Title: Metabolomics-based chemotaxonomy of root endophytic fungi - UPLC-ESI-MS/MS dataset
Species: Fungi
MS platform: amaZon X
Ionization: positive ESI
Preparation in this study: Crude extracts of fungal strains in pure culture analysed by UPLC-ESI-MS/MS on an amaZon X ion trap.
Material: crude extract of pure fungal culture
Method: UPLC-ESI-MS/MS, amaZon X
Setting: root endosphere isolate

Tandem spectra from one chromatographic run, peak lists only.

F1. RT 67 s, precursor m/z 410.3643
134.1073   7; 162.0577   26; 163.0295   4; 190.0703   72; 191.0728   10; 283.1442   100; 284.0971   20; 288.0526   4; 289.0782   26; 290.0632   6; 336.0591   4; 338.1227   3; 383.2029   4; 397.8373   2.

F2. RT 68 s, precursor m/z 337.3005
115.0968   4; 143.0438   27; 189.0263   77; 189.9875   7; 205.1012   100; 206.1007   22; 221.0805   19; 231.0389   29; 232.0471   6; 249.0413   29; 250.0218   5; 267.0359   90; 268.0170   14; 321.2786   5.

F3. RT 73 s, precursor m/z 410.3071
134.1213   10; 162.1149   27; 163.0883   6; 190.0450   69; 191.0637   11; 283.1181   100; 284.1405   23; 288.1591   5; 289.1067   29; 290.0490   5; 336.1649   5; 355.0497   3; 383.2910   5; 393.1304   3.

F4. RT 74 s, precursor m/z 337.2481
115.0985   8; 143.1055   24; 189.0202   73; 190.0102   6; 205.0657   100; 206.0899   19; 221.0649   16; 222.1499   5; 231.0281   25; 232.0085   5; 249.0108   30; 250.1090   5; 267.0129   74; 268.0042   15.

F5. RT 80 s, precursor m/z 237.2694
118.0280   5; 131.0857   7; 165.0791   63; 166.0817   4; 173.1099   38; 174.0921   6; 177.0513   24; 195.0411   100; 202.0640   6; 206.0877   8; 207.0222   51; 208.0404   5; 209.9615   3; 219.0088   45.

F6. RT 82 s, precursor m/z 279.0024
111.0619   33; 148.9871   28; 163.0859   15; 201.0915   35; 217.2406   13; 219.0415   100; 221.2009   17; 228.8997   12; 235.0335   18; 259.0735   23; 260.0459   63; 260.9205   11; 263.1933   14; 276.8894   12.

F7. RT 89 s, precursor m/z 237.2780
118.0581   19; 131.0858   11; 165.0395   84; 173.1160   72; 177.0273   29; 190.8994   10; 195.0397   90; 202.0149   10; 206.0955   33; 207.0212   50; 207.9623   10; 218.1026   13; 219.0350   100; 220.1161   12.

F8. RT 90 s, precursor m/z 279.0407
149.0219   14; 205.0540   27; 219.0372   100; 220.0094   28; 222.1160   22; 230.9010   14; 235.1034   18; 245.1710   16; 259.8501   13; 260.1855   14; 261.0579   15; 262.1778   14; 263.1755   19; 268.8969   14.

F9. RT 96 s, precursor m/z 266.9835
115.0797   7; 139.1024   17; 143.0916   61; 189.0247   100; 190.0008   6; 201.1501   8; 205.0746   83; 206.0708   8; 221.0082   15; 247.1067   17; 248.0140   14; 248.9956   35; 250.0876   20; 257.2689   6.

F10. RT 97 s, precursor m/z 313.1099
109.1093   38; 123.1443   29; 133.1100   37; 173.0968   50; 234.2718   39; 257.2502   100; 261.9595   34; 271.9744   52; 288.9400   46; 291.7443   33; 294.0399   51; 295.1728   32; 296.0585   43; 311.2749   57.

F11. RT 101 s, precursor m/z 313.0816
137.1139   59; 149.0740   48; 189.0218   42; 231.8296   40; 232.0846   73; 232.8705   35; 245.9924   36; 254.0847   46; 257.1100   80; 257.2770   53; 285.1155   37; 286.9333   34; 294.0272   48; 296.9940   100.

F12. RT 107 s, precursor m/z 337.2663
143.0525   25; 189.0259   70; 190.0349   9; 203.0418   4; 205.0876   100; 206.0887   13; 221.0990   15; 231.0494   22; 232.0109   4; 249.0283   31; 250.1093   5; 267.0327   67; 268.0127   10; 319.1138   4.

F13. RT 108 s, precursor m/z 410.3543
134.1284   8; 162.0568   32; 190.0640   86; 191.0613   9; 283.1325   100; 284.1627   24; 285.1374   3; 287.2040   3; 288.7797   11; 289.0790   25; 290.0844   5; 336.0454   4; 338.0712   4; 392.1640   3.

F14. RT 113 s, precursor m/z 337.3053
115.0746   3; 143.0596   28; 189.0332   84; 190.0182   9; 203.0739   5; 205.0945   100; 206.0623   19; 221.0794   14; 231.0385   22; 249.0411   32; 250.0500   8; 267.0335   92; 268.0219   10; 292.0098   3.

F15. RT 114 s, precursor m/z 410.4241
134.0890   10; 162.0768   33; 163.0205   4; 190.0400   74; 191.0077   8; 283.1534   100; 284.1935   21; 288.1248   3; 288.9967   28; 290.1526   3; 312.1404   5; 336.1885   4; 338.0449   3; 389.3607   4.

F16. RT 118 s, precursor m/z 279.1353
137.0804   20; 176.1000   13; 184.1064   21; 201.0284   21; 205.0224   17; 219.0007   100; 219.9475   21; 220.1436   16; 225.0530   12; 236.1069   51; 250.1706   26; 251.2413   25; 259.9929   36; 261.0645   47.

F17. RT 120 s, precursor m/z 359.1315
125.0843   2; 265.1453   2; 274.2115   2; 299.0487   2; 301.0200   3; 314.0516   2; 314.9908   4; 322.9077   5; 323.2113   3; 329.9384   3; 334.8942   4; 340.0855   30; 341.2743   100; 342.2586   21.

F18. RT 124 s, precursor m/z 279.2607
149.1041   15; 185.0843   8; 187.2092   13; 200.9506   26; 206.0471   8; 219.0022   100; 219.9473   32; 236.0352   10; 236.1808   8; 251.0554   9; 259.8141   11; 261.1098   33; 261.2903   10; 263.1309   22.

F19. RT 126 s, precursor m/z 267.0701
115.0218   7; 123.0423   7; 143.0453   30; 144.0093   7; 189.0296   100; 191.1136   7; 205.0591   82; 206.0155   6; 221.0880   20; 230.9619   7; 231.0992   6; 247.0110   13; 248.0015   16; 249.0792   22.

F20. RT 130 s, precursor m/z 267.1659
115.1435   7; 143.0854   49; 181.2094   7; 189.0214   79; 190.0253   11; 203.1199   9; 205.0830   100; 206.0235   10; 220.0504   13; 221.0886   7; 231.1051   11; 248.0163   17; 248.9653   36; 249.1451   7.

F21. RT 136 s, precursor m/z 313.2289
123.1380   93; 180.0527   31; 215.1467   34; 239.2096   47; 248.8655   44; 251.8031   28; 253.9834   100; 261.1154   37; 280.0853   40; 285.0872   44; 295.0146   56; 295.9442   85; 296.9662   90; 297.1084   52.

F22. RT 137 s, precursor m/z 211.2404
133.0536   44; 149.9905   18; 151.0225   12; 155.1447   66; 162.9277   24; 170.1039   100; 180.1469   27; 183.0268   44; 183.9901   37; 191.2076   10; 191.8729   26; 192.8339   32; 193.1370   91; 193.8644   21.

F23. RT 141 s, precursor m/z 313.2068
121.0440   15; 137.0448   16; 151.1665   23; 237.0844   14; 239.1996   19; 250.9613   14; 254.0118   34; 257.1605   80; 259.1467   14; 276.0902   24; 293.9265   22; 295.8741   14; 296.1859   45; 297.1190   100.

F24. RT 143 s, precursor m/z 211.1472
127.1155   12; 138.0841   10; 152.0053   17; 163.0530   30; 168.9593   28; 170.1649   100; 179.9645   41; 183.2008   44; 184.0218   28; 184.2169   16; 191.1366   48; 192.9662   23; 193.9460   59; 194.8030   21.

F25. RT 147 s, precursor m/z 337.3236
115.0676   7; 143.0354   32; 144.0438   4; 189.0278   68; 190.0029   7; 202.9908   4; 205.0583   100; 206.0573   23; 221.0527   15; 231.0440   28; 249.0346   31; 250.0947   9; 267.0208   92; 268.0084   11.

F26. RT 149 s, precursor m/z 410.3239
134.0841   9; 162.0741   39; 190.0622   50; 191.0049   7; 283.1386   100; 284.1338   26; 285.2153   3; 288.0595   2; 288.8834   15; 289.1057   5; 289.2993   2; 290.1128   3; 322.2414   3; 375.2822   2.

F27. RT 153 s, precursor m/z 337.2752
115.1160   5; 143.0601   32; 144.1192   5; 189.0162   67; 190.0162   9; 205.1065   100; 206.1281   11; 221.0671   14; 231.0577   24; 232.0323   8; 249.0423   31; 250.0485   5; 267.0340   73; 268.0605   10.

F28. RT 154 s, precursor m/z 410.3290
134.0622   7; 162.0992   34; 190.0436   88; 191.0570   10; 283.1294   100; 284.1561   18; 288.7712   18; 289.1187   26; 290.0767   4; 334.1073   4; 336.1517   4; 368.4539   4; 383.2365   4; 391.1541   4.

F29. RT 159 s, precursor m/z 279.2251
147.1665   18; 148.9592   21; 181.1585   21; 183.9915   19; 201.0379   28; 203.1824   27; 218.9853   100; 220.0193   63; 231.8058   24; 237.9487   26; 245.1680   21; 250.0193   33; 260.1265   67; 261.1009   19.

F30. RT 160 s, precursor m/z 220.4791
124.1468   3; 161.0950   66; 162.0819   8; 165.0842   3; 178.1313   11; 198.9282   2; 201.0707   6; 202.1041   100; 203.0190   9; 217.8654   2.

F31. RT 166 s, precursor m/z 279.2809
131.0221   8; 164.1158   9; 175.0543   8; 195.0089   9; 196.9367   8; 200.9592   13; 203.9905   9; 218.9837   100; 221.0242   15; 234.1760   10; 244.0472   13; 245.1540   21; 261.1823   29; 263.1349   15.

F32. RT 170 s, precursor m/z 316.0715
115.1406   20; 123.1238   100; 184.1393   25; 216.0965   26; 222.1778   24; 228.0218   36; 240.9703   23; 255.2388   26; 255.9445   20; 262.9916   31; 270.8802   19; 271.8684   20; 286.0805   21; 298.0578   19.

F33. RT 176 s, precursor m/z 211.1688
109.0835   23; 146.8684   23; 147.0495   27; 152.9594   35; 155.1783   25; 163.9903   19; 168.1150   23; 170.0903   100; 175.1465   15; 180.9601   16; 191.9909   35; 192.9281   59; 194.1055   16; 208.8030   29.

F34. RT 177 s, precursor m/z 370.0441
236.0433   73; 236.9909   11; 254.9926   10; 272.8055   13; 290.0959   10; 300.3564   15; 306.0567   10; 307.1086   100; 308.0648   11; 347.9781   11; 351.9437   12; 353.1357   21; 354.1566   12; 355.0851   30.

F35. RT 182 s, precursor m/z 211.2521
113.0846   17; 131.1465   16; 138.1149   29; 140.0839   16; 150.0528   25; 151.0840   23; 155.1778   29; 168.9911   54; 170.0866   80; 182.8323   26; 183.1663   28; 192.0158   100; 193.9083   74; 195.0218   15.

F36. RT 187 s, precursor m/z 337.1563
143.0234   21; 144.1554   5; 189.0151   76; 190.0567   11; 205.0718   100; 206.0628   12; 221.0828   14; 231.0327   27; 249.0302   26; 250.0763   5; 267.0666   76; 268.0404   9; 303.3347   7; 319.1650   5.

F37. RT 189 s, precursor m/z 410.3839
134.0609   8; 156.0577   4; 162.0782   38; 163.1208   5; 190.0678   57; 191.0330   7; 283.1128   100; 284.1594   19; 288.8785   20; 289.1128   12; 290.0650   5; 365.9760   3; 391.0385   4; 391.9455   6.

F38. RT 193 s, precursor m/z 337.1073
115.0648   6; 143.0493   26; 189.0251   64; 190.0251   7; 203.0716   4; 205.0802   100; 206.0795   10; 221.1104   17; 230.9979   21; 249.0153   25; 250.1673   3; 267.0670   83; 268.0730   8; 318.1049   3.

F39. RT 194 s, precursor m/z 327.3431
133.0790   100; 134.1408   5; 177.0961   33; 195.1036   4; 221.0472   10; 221.1818   2; 221.9894   2; 239.0786   13; 283.0947   13; 284.1825   2; 308.7953   2; 309.0105   8; 311.0441   4.

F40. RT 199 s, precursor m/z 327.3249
133.0661   100; 177.0228   37; 195.1803   7; 221.0307   28; 227.9905   10; 229.2020   8; 232.1468   7; 238.0534   15; 283.0595   10; 284.1003   17; 295.0475   7; 307.9595   7; 309.0530   14; 310.9536   13.

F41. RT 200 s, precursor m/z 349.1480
180.0842   20; 209.1157   22; 235.9980   65; 239.0843   22; 242.9547   28; 270.0862   37; 305.1680   22; 314.0768   28; 322.0765   100; 329.9031   23; 330.0786   19; 330.8087   29; 331.1213   37; 332.0581   20.

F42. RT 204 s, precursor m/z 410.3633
162.1126   29; 190.0769   71; 190.9810   6; 283.1447   100; 284.1342   22; 288.2469   6; 288.7184   7; 289.0757   42; 312.2421   4; 338.1048   6; 347.1426   5; 380.2104   4; 385.8616   5; 391.1829   5.

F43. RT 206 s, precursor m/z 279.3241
139.0763   26; 143.0218   21; 164.1468   29; 187.9907   21; 191.1196   26; 201.0033   15; 215.0842   14; 219.0728   100; 220.0217   50; 260.1977   18; 260.8841   41; 261.0583   29; 263.1630   22; 276.8055   29.

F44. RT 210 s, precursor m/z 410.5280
134.0844   8; 162.1008   34; 190.0444   74; 190.9607   4; 217.0676   8; 283.1671   100; 284.1196   21; 289.0024   31; 290.1109   5; 336.1724   5; 386.2272   3; 391.0649   4; 391.9747   5; 392.2968   4.

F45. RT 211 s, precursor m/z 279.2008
109.0415   16; 141.0841   11; 147.1078   17; 148.9647   14; 163.9903   12; 166.9904   12; 179.0562   23; 213.9595   17; 219.0451   100; 220.0121   44; 224.1081   17; 260.0140   17; 261.0142   33; 271.0218   18.

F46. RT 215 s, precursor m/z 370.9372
133.1024   100; 134.0915   10; 177.0800   96; 178.0792   11; 221.0570   14; 235.9785   13; 239.1131   7; 283.1075   33; 307.1525   20; 309.1547   7; 327.1218   30; 353.0232   8; 353.9837   7; 355.0046   7.

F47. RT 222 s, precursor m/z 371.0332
129.0112   17; 133.1071   100; 177.0729   42; 236.0098   44; 283.1555   32; 307.0841   36; 325.9675   24; 327.1609   42; 347.8525   13; 352.0904   24; 353.1136   12; 354.1449   13; 354.9073   26; 355.2036   12.

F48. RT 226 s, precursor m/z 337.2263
115.1114   6; 143.0388   28; 189.0397   66; 189.9921   6; 205.0560   100; 206.0898   8; 221.0234   11; 231.0229   27; 249.0575   42; 267.0138   78; 268.0447   12; 319.0964   7; 320.1546   5; 321.3463   6.

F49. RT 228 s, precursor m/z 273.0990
143.0770   12; 144.0351   100; 145.1278   7; 174.9595   9; 186.9821   9; 211.9774   6; 217.0218   7; 221.1781   9; 226.0428   6; 254.0446   11; 255.0862   63; 256.0791   49; 257.0682   15; 258.0216   7.

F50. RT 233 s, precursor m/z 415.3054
131.0475   11; 133.0997   100; 134.0554   11; 177.0769   87; 221.0706   62; 265.0330   14; 283.1252   16; 309.1329   40; 327.1419   49; 328.1104   11; 353.1290   13; 371.1756   32; 397.1353   22; 398.1232   13.

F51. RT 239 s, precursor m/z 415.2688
133.1119   100; 177.0388   51; 281.0249   15; 353.0165   22; 355.9172   18; 371.0972   47; 372.0923   25; 378.9663   24; 379.2825   19; 391.4176   15; 396.0044   44; 397.1238   46; 398.2303   16; 399.2696   14.

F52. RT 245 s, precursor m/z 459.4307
133.0963   66; 175.0870   14; 177.1154   100; 221.0911   54; 265.1337   33; 283.0320   16; 353.0916   18; 371.1940   57; 372.1609   14; 415.1339   73; 416.0746   19; 440.1851   21; 441.0469   25; 443.1298   20.

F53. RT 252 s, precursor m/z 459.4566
133.1541   31; 177.0904   61; 324.9872   58; 327.1479   34; 371.2274   40; 397.0078   35; 414.0171   30; 414.9769   34; 415.1862   33; 428.0310   32; 430.2046   32; 440.0425   100; 440.9911   94; 443.0097   35.

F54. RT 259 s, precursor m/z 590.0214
488.0300   21; 502.0402   23; 502.9792   7; 509.9931   8; 525.1040   9; 528.0422   41; 530.0023   36; 542.0054   20; 553.9431   19; 555.0336   8; 570.9631   7; 571.9874   100; 572.9597   33; 574.0588   9.

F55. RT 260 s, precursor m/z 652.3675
244.0952   85; 336.0761   24; 337.1031   43; 338.1352   48; 440.1951   100; 583.8970   24; 589.0166   22; 614.0409   20; 632.8964   26; 633.1379   28; 633.3152   24; 633.9966   55; 635.1943   68; 642.8365   27.

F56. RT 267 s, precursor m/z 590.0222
473.2159   100; 526.0659   25; 527.0569   24; 527.9984   44; 530.9276   27; 543.9186   33; 547.2188   24; 558.9875   31; 570.2208   40; 571.0748   24; 572.0748   89; 572.9954   80; 582.1907   30; 588.2838   31.

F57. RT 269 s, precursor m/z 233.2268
124.0532   15; 149.1136   20; 170.9985   15; 172.1654   23; 177.1154   18; 185.9598   15; 187.9391   19; 189.9323   30; 191.0720   69; 197.0219   13; 205.0171   100; 205.9594   14; 214.1007   29; 215.0331   57.

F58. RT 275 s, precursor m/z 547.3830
177.1138   28; 211.1279   36; 412.9982   27; 484.1029   31; 485.2211   27; 513.1232   37; 527.9714   48; 528.9850   61; 529.2845   52; 530.2474   69; 530.8472   36; 531.1661   100; 532.1682   30; 539.0531   44.

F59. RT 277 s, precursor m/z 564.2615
501.0224   13; 501.7667   15; 502.1232   17; 508.3983   12; 540.4164   13; 542.1117   13; 544.8735   12; 545.1374   19; 546.7059   17; 547.2118   100; 548.2211   49; 553.7358   13; 555.2565   16; 556.5647   17.

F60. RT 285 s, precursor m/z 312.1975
143.0159   33; 145.0455   100; 177.0194   68; 188.0178   45; 192.0743   23; 195.0931   22; 218.0832   29; 235.1154   24; 252.9053   36; 269.0745   22; 291.0365   37; 292.9949   23; 294.2263   31; 297.9787   21.
